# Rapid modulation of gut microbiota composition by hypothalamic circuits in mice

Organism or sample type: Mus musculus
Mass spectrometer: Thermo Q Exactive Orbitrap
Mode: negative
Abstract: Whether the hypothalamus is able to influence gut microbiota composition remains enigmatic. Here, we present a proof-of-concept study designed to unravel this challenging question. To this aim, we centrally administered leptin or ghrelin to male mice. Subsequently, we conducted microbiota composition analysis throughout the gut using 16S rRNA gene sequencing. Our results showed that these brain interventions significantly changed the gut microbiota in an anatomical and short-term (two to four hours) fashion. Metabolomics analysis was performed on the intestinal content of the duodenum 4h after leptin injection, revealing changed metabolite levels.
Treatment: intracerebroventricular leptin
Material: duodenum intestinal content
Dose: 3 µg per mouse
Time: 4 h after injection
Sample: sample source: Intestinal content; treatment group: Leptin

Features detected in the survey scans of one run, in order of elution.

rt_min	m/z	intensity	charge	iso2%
2.65	155.8753	2.6e5	-	-
2.65	311.1687	2.4e5	-	-
2.65	647.3453	2.3e5	-	-
2.65	728.5344	2.1e5	-	-
2.65	409.0603	2.1e5	-	-
2.65	110.9771	2.0e5	-	-
2.65	301.1404	1.9e5	-	-
2.65	609.3666	1.7e5	-	-
2.65	144.9930	1.6e5	-	-
2.65	136.9926	1.5e5	-	-
2.65	403.1989	1.5e5	-	-
2.65	311.0741	1.5e5	-	-
2.65	118.9054	1.4e5	-	-
2.65	205.0723	1.3e5	-	-
2.65	69.0095	1.2e5	-	-
2.65	137.0369	1.1e5	-	-
2.65	509.2395	1.1e5	-	-
2.65	140.0366	6.7e4	-	-
2.65	125.0009	6.2e4	-	-
2.70	90.9815	1.6e5	-	-
2.76	257.0780	8.4e5	-	-
2.76	293.0778	5.6e5	-	-
2.76	414.1995	4.5e5	-	-
2.76	179.0029	3.4e5	-	-
2.76	239.9973	3.2e5	-	-
2.76	419.2288	3.1e5	-	-
2.76	308.0987	2.5e5	-	-
2.76	314.1721	1.3e5	-	-
2.81	164.0132	8.4e5	-	-
2.81	190.0730	8.2e5	-	-
2.81	138.0572	3.3e5	-	-
2.81	191.0318	2.9e5	-	-
2.81	166.0101	2.3e5	-	-
2.81	507.2229	2.0e5	-	-
2.81	174.0418	1.9e5	-	-
2.81	229.0059	1.8e5	-	-
2.81	129.0334	1.6e5	-	-
2.81	487.2374	1.2e5	-	-
2.81	312.0311	1.1e5	-	-
2.81	371.1344	9.9e4	-	-
